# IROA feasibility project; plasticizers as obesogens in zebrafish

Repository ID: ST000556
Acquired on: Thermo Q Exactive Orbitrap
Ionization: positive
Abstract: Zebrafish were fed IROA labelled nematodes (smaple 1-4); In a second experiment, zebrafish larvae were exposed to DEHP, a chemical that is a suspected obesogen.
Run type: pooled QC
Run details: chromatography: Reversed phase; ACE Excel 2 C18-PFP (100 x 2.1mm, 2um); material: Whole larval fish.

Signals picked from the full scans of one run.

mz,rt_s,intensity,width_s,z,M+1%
205.097,459,3.4e8,2,1,11
216.133,459,2.1e8,2,1,0
188.070,459,1.0e8,2,1,12
199.108,459,5.0e7,2,1,0
215.130,459,1.9e7,2,-,-
227.079,459,5.9e6,2,1,13
83.061,459,5.1e6,4,1,7
238.115,459,3.6e6,2,-,-
420.224,459,2.2e6,2,1,15
409.187,459,2.1e6,2,1,29
130.064,459,1.9e6,2,-,-
146.060,459,1.9e6,2,-,-
207.109,459,1.9e6,2,-,-
217.130,459,1.5e6,2,-,-
198.104,459,4.6e6,2,-,-
159.091,459,2.4e6,2,1,11
400.207,459,1.6e6,2,1,13
389.170,459,2.5e6,2,1,26
185.081,460,2.3e6,2,1,9
202.107,460,2.1e6,3,-,-
118.086,460,2.4e6,3,-,-
111.039,460,2.7e6,5,-,-
207.062,460,3.2e6,2,1,10
195.063,462,1.4e7,2,1,8
190.107,462,1.1e7,2,1,9
155.070,462,1.1e7,2,1,8
173.081,462,9.3e6,2,1,9
137.060,462,8.3e6,2,1,9
147.044,462,3.8e6,2,1,1
135.536,462,3.0e6,2,1,1
127.075,462,1.6e6,2,1,6
218.138,462,1.4e6,2,1,11
388.252,463,1.5e6,2,1,18
171.101,465,1.4e6,2,1,9
129.091,466,1.6e6,2,1,6
141.044,471,1.7e6,2,1,1
143.070,471,2.4e6,2,1,8
125.060,471,1.7e6,2,1,7
198.106,474,3.0e7,2,1,8
99.531,474,7.5e6,11,-,-
111.039,474,2.5e6,4,-,-
195.087,475,7.6e7,2,1,8
213.111,475,5.3e6,2,1,12
83.061,475,3.6e6,3,1,5
178.561,475,1.9e6,2,2,16
167.052,475,1.8e6,2,2,12
253.104,475,3.4e6,2,1,12
317.207,475,2.1e6,2,1,16
180.065,476,1.7e7,2,1,10
105.033,476,5.7e6,2,1,8
265.118,477,7.4e6,2,1,15
187.097,479,1.1e7,2,1,10
247.143,479,9.4e6,2,1,16
227.089,479,5.3e6,2,1,10
160.133,479,3.4e6,2,1,8
205.107,479,2.6e6,2,1,10
151.549,479,1.6e6,2,2,13
205.107,485,1.6e6,2,1,9
227.089,485,1.5e6,2,1,10
187.097,486,2.9e7,2,1,11
209.078,486,1.6e7,2,1,10
169.086,486,1.5e7,2,1,10
151.075,486,7.9e6,2,1,10
204.122,486,7.2e6,2,1,9
123.080,486,5.0e6,2,1,8
154.052,486,4.5e6,2,2,14
142.544,486,3.3e6,2,1,1
232.153,486,2.9e6,2,1,13
141.091,486,1.8e6,2,1,9
83.061,487,3.2e6,3,1,5
111.039,487,2.1e6,4,-,-
217.097,487,1.2e7,2,1,13
220.116,487,3.7e6,2,1,16
228.133,488,7.9e6,2,1,1
246.169,490,2.1e6,2,1,13
185.080,493,2.3e6,2,1,10
202.107,493,1.4e6,4,1,10
153.091,496,2.8e6,2,1,10
221.078,497,8.0e6,3,1,11
199.096,497,4.3e6,2,1,11
244.154,497,1.8e6,3,1,14
216.123,497,3.7e6,2,1,11
173.117,499,3.7e6,2,1,10
195.099,499,1.9e6,2,1,9
155.106,499,1.6e6,2,1,11
137.096,499,1.5e6,2,1,10
90.526,502,1.6e7,199,-,-
193.083,503,2.3e6,2,1,11
171.101,503,1.9e6,2,1,12
188.128,504,1.8e6,2,1,10
151.549,505,1.6e6,2,2,11
123.080,505,1.9e7,2,1,8
141.091,505,1.7e7,2,1,9
142.544,505,5.0e6,3,1,2
206.070,505,4.4e6,2,2,19
105.070,505,2.5e6,2,1,9
187.097,505,8.2e7,2,1,10
204.122,505,4.7e7,2,1,10
169.086,505,3.6e7,2,1,10
209.078,505,3.2e7,3,1,10
151.075,505,1.2e7,2,1,10
154.052,505,8.9e6,3,2,14
83.061,505,5.0e6,3,1,6
232.154,505,2.8e6,3,-,-
81.070,505,1.5e6,2,1,7
111.039,506,2.7e6,4,-,-
109.101,508,4.7e6,2,1,9
127.111,508,1.6e6,2,1,9
202.144,509,1.6e6,2,1,11
149.521,510,2.4e6,2,1,1
134.045,511,2.4e7,2,1,4
178.035,511,3.5e6,2,1,6
138.013,511,2.8e6,2,-,-
256.079,511,2.1e6,2,1,9
116.034,511,1.4e6,2,1,5
143.106,511,5.1e6,2,1,8
125.096,511,3.9e6,2,1,9
241.103,512,5.3e6,2,1,12
201.112,512,8.9e6,2,1,11
219.122,512,3.1e6,2,1,10
136.544,514,2.8e6,2,1,2
157.085,514,1.3e7,2,1,10
148.052,514,6.1e6,2,1,1
175.096,514,5.6e6,2,1,10
194.070,514,1.5e6,2,2,17
201.112,517,4.8e6,2,1,11
219.122,517,1.6e6,2,1,11
193.083,521,3.3e6,2,1,9
171.101,521,4.4e6,2,1,10
188.128,521,2.2e6,2,1,10
167.083,523,6.5e6,2,1,6
201.112,526,2.6e7,2,1,11
219.122,526,2.5e7,2,1,11
241.103,526,2.0e7,2,1,11
105.091,526,8.4e6,2,1,6
115.039,526,7.8e6,2,1,6
158.557,526,6.5e6,2,2,12
83.061,526,4.1e6,3,1,6
238.096,526,3.7e6,2,2,21
133.049,526,2.6e6,2,1,6
149.552,526,2.5e6,3,1,2
87.081,526,2.4e6,2,1,6
236.149,526,1.7e6,2,1,13
170.065,526,6.1e6,2,2,14
111.039,527,2.7e6,4,-,-
163.132,527,1.0e7,3,1,9
185.115,528,6.3e6,3,1,9
81.521,530,3.0e6,73,-,-
239.090,531,2.8e6,2,1,14
81.521,539,3.0e6,20,-,-
102.034,540,1.4e7,46,-,-
187.097,542,4.6e6,2,1,10
273.169,542,3.4e6,2,1,15
169.086,542,2.7e6,2,1,10
185.580,542,2.2e6,2,2,17
151.075,542,1.7e6,2,1,10
313.162,542,1.6e6,2,1,16
235.094,542,1.7e6,3,1,13
157.122,542,2.0e6,2,1,9
139.111,542,1.4e6,2,1,10
157.122,546,1.7e6,2,1,10
215.127,547,4.6e6,2,1,11
233.138,547,1.8e6,2,1,13
255.119,547,1.5e6,2,1,14
201.112,548,1.2e7,2,1,10
223.093,548,4.6e6,2,1,11
218.138,548,1.9e6,2,1,12
183.101,548,1.8e6,2,1,12
161.059,548,1.6e6,2,2,16
233.138,552,5.3e7,2,1,12
215.127,552,4.4e7,2,1,12
165.565,552,5.7e6,2,2,15
147.065,552,3.2e6,2,1,7
111.044,552,3.1e6,2,1,6
252.112,552,3.1e6,2,2,26
255.119,552,3.0e7,2,1,12
250.164,552,6.8e6,2,1,11
129.055,552,5.4e6,2,1,6
177.073,552,5.1e6,2,2,16
156.559,552,3.0e6,2,2,17
101.060,552,1.5e6,2,1,5
111.039,552,3.6e6,3,-,-
230.098,553,2.2e6,1,2,23
83.061,554,5.9e6,6,1,5
603.269,554,2.8e6,2,1,29
415.163,554,2.6e6,3,-,-
140.068,554,2.5e6,4,-,-
206.139,554,1.6e6,2,1,10
171.101,554,2.1e8,2,1,10
189.112,554,7.4e7,2,1,10
125.096,554,5.0e7,2,1,8
143.106,554,1.2e7,2,1,8
211.094,554,8.9e6,3,1,9
153.091,554,7.6e6,2,1,10
107.085,554,4.2e6,2,1,10
421.182,554,3.8e6,2,1,21
135.080,554,3.6e6,2,1,10
233.075,554,2.8e6,2,1,11
238.141,554,1.9e6,2,1,13
216.159,554,1.9e6,2,1,11
